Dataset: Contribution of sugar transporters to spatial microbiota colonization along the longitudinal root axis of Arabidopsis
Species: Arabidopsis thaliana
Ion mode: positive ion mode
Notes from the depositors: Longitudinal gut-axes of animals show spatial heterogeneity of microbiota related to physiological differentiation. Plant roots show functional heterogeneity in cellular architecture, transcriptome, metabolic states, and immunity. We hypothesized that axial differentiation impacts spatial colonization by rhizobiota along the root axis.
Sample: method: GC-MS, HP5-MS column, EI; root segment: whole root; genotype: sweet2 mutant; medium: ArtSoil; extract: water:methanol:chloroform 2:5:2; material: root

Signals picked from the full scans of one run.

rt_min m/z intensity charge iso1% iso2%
17.10 227.0 4.1e4 1 21 -
17.10 211.0 2.8e4 1 17 -
17.12 242.1 4.1e4 - - -
17.12 128.1 1.9e4 - - -
17.12 183.1 1.8e4 1 20 -
17.12 414.2 1.2e5 1 37 17
17.12 156.0 2.5e4 - - -
17.12 325.1 1.7e4 - - -
17.20 333.1 3.0e4 - - -
17.29 355.1 2.2e4 1 36 23
17.29 221.1 1.7e4 1 21 15
17.29 429.1 2.1e4 1 44 30
17.38 218.1 1.7e4 1 25 9
17.82 315.1 1.7e4 1 31 14
17.91 217.1 1.7e4 - - -
17.92 73.1 5.4e4 1 10 -
17.92 299.1 5.0e4 1 24 15
17.92 387.1 3.7e4 1 33 25
17.92 247.1 1.8e4 1 24 11
18.24 73.1 3.5e4 - - -
18.24 221.1 2.2e4 1 23 13
18.24 281.0 2.1e4 1 30 18
18.24 355.1 1.9e4 1 40 25
18.24 429.1 1.9e4 1 40 -
18.56 318.2 1.8e4 1 35 15
19.01 204.1 5.2e4 1 22 10
19.04 217.1 1.8e4 - - -
19.13 221.1 2.5e4 1 25 16
19.13 355.1 3.4e4 1 36 23
19.13 281.0 2.4e4 1 29 21
19.51 186.1 2.1e4 1 14 7
19.96 69.0 2.3e4 - - -
19.96 361.2 5.6e6 1 35 18
19.96 217.1 1.8e6 1 24 11
19.96 73.1 1.1e6 1 9 10
19.96 437.2 9.8e5 1 39 22
19.96 271.1 7.3e5 1 24 11
19.96 147.1 6.8e5 1 16 14
19.96 169.1 5.4e5 1 15 8
19.96 451.3 4.2e5 1 42 22
19.96 243.1 3.9e5 1 24 -
19.96 103.1 3.7e5 1 10 5
19.96 319.2 3.6e5 - - -
19.96 129.0 3.6e5 1 14 20
19.96 191.1 2.8e5 1 18 10
19.96 331.2 1.7e5 1 34 23
19.96 204.1 1.6e5 - - -
19.96 205.1 1.5e5 1 25 -
19.96 230.1 1.5e5 - - -
19.96 320.2 1.4e5 - - -
19.96 189.1 1.3e5 - - -
19.96 245.1 1.2e5 1 25 -
19.96 229.1 1.1e5 - - -
19.96 257.1 1.1e5 1 25 -
19.96 231.1 9.5e4 - - -
19.96 133.0 9.5e4 1 15 11
19.96 157.1 8.7e4 1 15 15
19.96 117.0 8.5e4 1 12 13
19.96 305.1 7.0e4 - - -
19.96 259.1 6.5e4 1 24 12
19.96 321.2 6.5e4 1 27 7
19.96 143.0 6.2e4 1 15 -
19.96 203.1 5.9e4 - - -
19.96 155.1 5.6e4 - - -
19.96 291.1 5.2e4 - - -
19.96 215.1 5.1e4 - - -
19.96 450.3 4.5e4 - - -
19.96 347.1 4.0e4 1 34 25
19.96 247.1 3.9e4 1 22 14
19.96 306.1 3.6e4 - - -
19.96 232.1 3.3e4 - - -
19.96 241.1 3.3e4 - - -
19.96 190.1 3.1e4 - - -
19.96 233.1 3.0e4 - - -
19.96 183.0 2.6e4 1 19 -
19.96 101.0 2.4e4 - - -
19.96 227.1 2.2e4 - - -
19.96 307.1 2.2e4 1 30 13
19.96 199.1 2.1e4 1 18 -
19.96 142.1 2.1e4 - - -
19.96 317.1 2.1e4 - - -
19.96 163.1 2.1e4 1 19 11
19.96 145.0 2.0e4 - - -
19.96 292.1 1.9e4 - - -
19.96 177.0 1.9e4 1 18 16
19.96 81.0 1.8e4 1 13 -
19.96 173.0 1.7e4 1 22 -
19.96 303.1 1.7e4 - - -
19.96 113.0 1.7e4 - - -
19.96 175.0 1.7e4 1 21 -
19.96 221.1 9.5e4 1 23 13
19.96 345.1 5.4e4 1 35 -
19.96 207.1 4.9e4 1 21 -
19.96 293.1 3.2e4 1 29 -
19.96 281.0 3.1e4 - - -
19.96 435.2 2.9e4 - - -
19.97 355.1 5.0e4 1 35 25
19.97 429.1 3.4e4 1 45 -
20.02 239.2 1.8e4 1 19 -
20.11 239.2 2.4e4 1 21 4
20.11 204.1 2.1e4 - - -
20.58 185.1 5.0e4 1 12 2
20.58 361.2 3.6e4 1 33 15
20.67 204.1 2.9e4 1 25 12
20.67 361.2 2.3e4 1 36 18
20.67 217.1 2.2e4 1 25 14
20.74 221.1 3.3e4 1 23 13
20.74 355.1 3.3e4 1 36 24
20.74 281.0 3.0e4 1 30 19
20.74 429.1 2.6e4 1 41 -
21.12 267.2 2.4e4 1 19 -
21.19 267.2 2.7e4 1 24 -
21.40 204.1 6.1e4 1 23 10
21.40 239.1 3.2e4 1 16 5
21.40 217.1 2.8e4 - - -
21.47 355.1 3.0e4 1 36 26
21.47 221.1 3.0e4 1 23 16
21.47 281.0 3.0e4 1 29 20
21.47 429.1 2.0e4 1 45 30
21.61 204.1 8.1e4 1 21 10
21.62 217.1 2.9e4 - - -
21.62 191.0 1.9e4 1 21 -
21.95 73.1 1.6e5 1 9 -
21.95 103.0 3.5e4 1 12 11
21.95 191.1 2.9e4 - - -
21.95 133.0 1.7e4 - - -
21.95 324.2 1.6e5 1 27 10
21.95 361.2 1.4e5 1 34 17
21.95 217.1 1.2e5 1 26 16
21.95 169.1 4.5e4 1 15 9
21.95 129.0 4.4e4 1 15 -
21.95 271.1 4.3e4 1 26 13
21.95 243.1 4.2e4 1 25 28
21.95 450.2 3.2e4 1 43 24
21.95 205.1 2.3e4 - - -
21.95 309.1 2.1e4 1 27 11
21.95 319.1 1.7e4 1 31 16
21.99 204.1 1.2e5 1 21 9
22.15 221.1 3.1e4 1 25 16
22.15 355.1 3.4e4 1 39 23
22.15 429.1 2.1e4 1 43 -
22.75 217.1 3.0e4 1 26 -
22.88 221.1 1.9e4 - - -
22.88 355.1 1.8e4 1 37 29
23.06 297.1 2.5e4 1 29 15
23.32 129.0 1.8e4 - - -
23.33 343.3 1.7e4 1 28 -
23.52 83.1 3.5e4 1 11 -
23.52 129.1 2.7e4 - - -
23.52 255.2 2.5e4 1 24 20
23.52 394.4 1.9e4 1 37 9
23.52 133.0 1.7e4 - - -
23.52 484.5 1.7e4 1 43 15
23.67 393.2 2.1e4 1 42 23
23.68 217.1 3.3e4 1 26 -
23.92 129.1 1.4e5 1 18 22
23.92 73.1 5.3e4 - - -
23.92 121.1 4.9e4 1 17 -
23.92 95.1 4.7e4 - - -
23.92 119.1 4.2e4 - - -
23.92 255.2 4.1e4 1 25 10
23.92 107.1 4.0e4 - - -
23.92 133.1 3.6e4 - - -
23.92 81.1 3.5e4 1 12 -
23.92 161.1 3.3e4 - - -
23.92 159.1 3.3e4 - - -
23.92 135.1 3.1e4 - - -
23.92 109.1 3.0e4 - - -
23.92 160.1 2.7e4 - - -
23.92 163.1 2.7e4 1 19 26
23.92 93.1 2.5e4 - - -
23.92 79.1 2.3e4 - - -
23.92 69.1 2.3e4 - - -
23.92 120.1 2.3e4 - - -
23.92 213.1 2.3e4 - - -
23.92 71.1 2.2e4 1 12 -
23.92 85.1 2.2e4 1 11 -
23.92 173.1 2.0e4 - - -
23.92 123.1 1.9e4 1 13 -
23.92 91.1 1.9e4 - - -
23.92 111.1 1.7e4 1 14 22
23.92 203.1 1.7e4 - - -
23.93 396.4 1.5e5 1 33 6
23.93 357.4 1.5e5 1 28 4
23.93 486.5 6.3e4 1 41 11
23.93 381.4 6.0e4 1 31 9
23.93 145.1 4.7e4 - - -
23.93 356.4 3.9e4 - - -
23.93 275.3 2.9e4 1 21 3
23.93 105.1 2.9e4 - - -
23.93 149.1 2.7e4 1 16 -
23.93 143.1 2.6e4 - - -
23.93 471.4 1.9e4 1 42 13
24.68 361.2 1.4e5 1 32 16
24.68 217.1 6.9e4 1 25 12
24.68 73.1 4.9e4 - - -
24.68 204.1 4.4e4 - - -
24.68 271.1 1.6e4 1 29 18
24.69 129.0 1.8e4 - - -
24.69 437.2 2.6e4 1 40 23
